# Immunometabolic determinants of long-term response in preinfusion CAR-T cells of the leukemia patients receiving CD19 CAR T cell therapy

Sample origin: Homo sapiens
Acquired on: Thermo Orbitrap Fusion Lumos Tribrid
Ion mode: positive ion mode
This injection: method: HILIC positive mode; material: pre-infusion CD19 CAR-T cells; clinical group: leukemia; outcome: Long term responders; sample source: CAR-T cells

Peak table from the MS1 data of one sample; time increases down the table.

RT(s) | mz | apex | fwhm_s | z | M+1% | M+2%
17 | 283.142 | 1.2e5 | 8 | - | - | -
17 | 281.994 | 1.1e5 | 5 | - | - | -
17 | 402.988 | 1.1e5 | 5 | - | - | -
18 | 139.097 | 2.3e5 | 5 | - | - | -
18 | 247.130 | 1.6e5 | 22 | - | - | -
18 | 180.124 | 1.5e5 | 9 | - | - | -
18 | 201.123 | 1.4e5 | 50 | - | - | -
19 | 178.134 | 1.9e5 | 8 | - | - | -
19 | 73.040 | 1.1e5 | 3 | - | - | -
20 | 124.091 | 5.6e5 | 7 | - | - | -
20 | 98.074 | 3.9e5 | 5 | - | - | -
20 | 98.073 | 2.9e5 | 10 | - | - | -
20 | 133.063 | 1.2e5 | 27 | - | - | -
20 | 111.044 | 1.1e5 | 27 | - | - | -
20 | 113.107 | 1.0e6 | 15 | - | - | -
20 | 214.180 | 1.2e5 | 9 | - | - | -
20 | 380.264 | 1.2e5 | 8 | - | - | -
20 | 133.101 | 1.1e5 | 4 | - | - | -
21 | 169.002 | 1.9e5 | 22 | - | - | -
22 | 138.103 | 1.2e6 | 16 | - | - | -
22 | 96.056 | 1.0e6 | 9 | - | - | -
22 | 135.079 | 8.1e5 | 4 | - | - | -
22 | 152.082 | 7.2e5 | 9 | - | - | -
22 | 139.074 | 6.3e5 | 4 | - | - | -
22 | 189.114 | 5.6e5 | 18 | - | - | -
22 | 193.108 | 4.3e5 | 5 | - | - | -
22 | 137.095 | 4.1e5 | 9 | - | - | -
22 | 176.106 | 4.1e5 | 7 | - | - | -
22 | 100.039 | 4.0e5 | 16 | - | - | -
22 | 160.074 | 3.4e5 | 12 | - | - | -
22 | 162.090 | 3.3e5 | 4 | - | - | -
22 | 105.045 | 2.2e5 | 22 | - | - | -
22 | 132.056 | 1.9e5 | 11 | - | - | -
22 | 280.131 | 1.3e5 | 31 | - | - | -
22 | 171.076 | 1.2e5 | 8 | - | - | -
22 | 125.084 | 7.7e5 | 4 | - | - | -
22 | 121.064 | 7.7e5 | 9 | - | - | -
22 | 262.130 | 3.7e5 | 4 | - | - | -
22 | 197.103 | 3.4e5 | 9 | - | - | -
22 | 221.103 | 3.2e5 | 10 | - | - | -
22 | 90.055 | 2.0e5 | 9 | - | - | -
22 | 174.090 | 1.7e5 | 9 | - | - | -
22 | 162.086 | 1.4e5 | 7 | - | - | -
22 | 87.080 | 1.4e5 | 16 | - | - | -
22 | 86.073 | 1.4e5 | 28 | - | - | -
22 | 94.053 | 1.3e5 | 4 | - | - | -
22 | 180.096 | 1.2e5 | 12 | - | - | -
23 | 119.082 | 1.2e6 | 12 | - | - | -
23 | 76.039 | 1.1e6 | 5 | - | - | -
23 | 148.087 | 1.1e6 | 5 | - | - | -
23 | 96.068 | 1.0e6 | 4 | - | - | -
23 | 109.076 | 9.6e5 | 61 | - | - | -
23 | 166.097 | 8.6e5 | 5 | - | - | -
23 | 178.109 | 7.8e5 | 36 | - | - | -
23 | 86.084 | 7.0e5 | 5 | - | - | -
23 | 149.095 | 4.3e5 | 4 | - | - | -
23 | 121.076 | 4.2e5 | 4 | - | - | -
23 | 173.082 | 4.1e5 | 9 | - | - | -
23 | 114.074 | 4.0e5 | 16 | - | - | -
23 | 182.093 | 3.8e5 | 43 | - | - | -
23 | 72.068 | 3.6e5 | 15 | - | - | -
23 | 187.098 | 3.4e5 | 14 | - | - | -
23 | 162.103 | 2.9e5 | 14 | - | - | -
23 | 93.045 | 2.5e5 | 11 | - | - | -
23 | 112.063 | 2.5e5 | 5 | - | - | -
23 | 239.114 | 2.4e5 | 4 | - | - | -
23 | 245.115 | 2.2e5 | 12 | - | - | -
23 | 152.118 | 2.2e5 | 6 | - | - | -
23 | 255.135 | 2.1e5 | 43 | - | - | -
23 | 146.071 | 2.0e5 | 25 | - | - | -
23 | 75.055 | 1.7e5 | 47 | - | - | -
23 | 174.103 | 1.6e5 | 5 | - | - | -
23 | 259.130 | 1.5e5 | 31 | - | - | -
23 | 186.077 | 1.5e5 | 8 | - | - | -
23 | 199.097 | 1.4e5 | 20 | - | - | -
23 | 239.104 | 1.3e5 | 11 | - | - | -
23 | 150.086 | 1.3e5 | 29 | - | - | -
23 | 240.124 | 1.3e5 | 41 | - | - | -
23 | 208.108 | 1.3e5 | 14 | - | - | -
23 | 178.098 | 1.2e5 | 10 | - | - | -
23 | 267.135 | 1.2e5 | 4 | - | - | -
23 | 203.093 | 1.2e5 | 14 | - | - | -
23 | 233.115 | 1.2e5 | 8 | - | - | -
23 | 130.050 | 1.1e5 | 6 | - | - | -
24 | 141.066 | 5.6e5 | 12 | - | - | -
24 | 241.120 | 2.8e5 | 17 | - | - | -
24 | 234.135 | 1.0e5 | 5 | - | - | -
25 | 138.091 | 8.8e5 | 47 | - | - | -
25 | 165.991 | 7.5e5 | 20 | - | - | -
25 | 97.065 | 4.4e5 | 6 | - | - | -
25 | 250.025 | 4.0e5 | 21 | - | - | -
25 | 226.108 | 1.9e5 | 36 | - | - | -
25 | 435.179 | 1.8e5 | 4 | - | - | -
25 | 195.088 | 1.2e5 | 27 | - | - | -
25 | 178.072 | 1.2e5 | 28 | - | - | -
25 | 112.095 | 1.2e5 | 25 | - | - | -
25 | 194.092 | 1.1e5 | 9 | - | - | -
25 | 272.149 | 1.1e5 | 9 | - | - | -
25 | 182.081 | 1.1e5 | 12 | - | - | -
26 | 123.092 | 3.2e5 | 47 | - | - | -
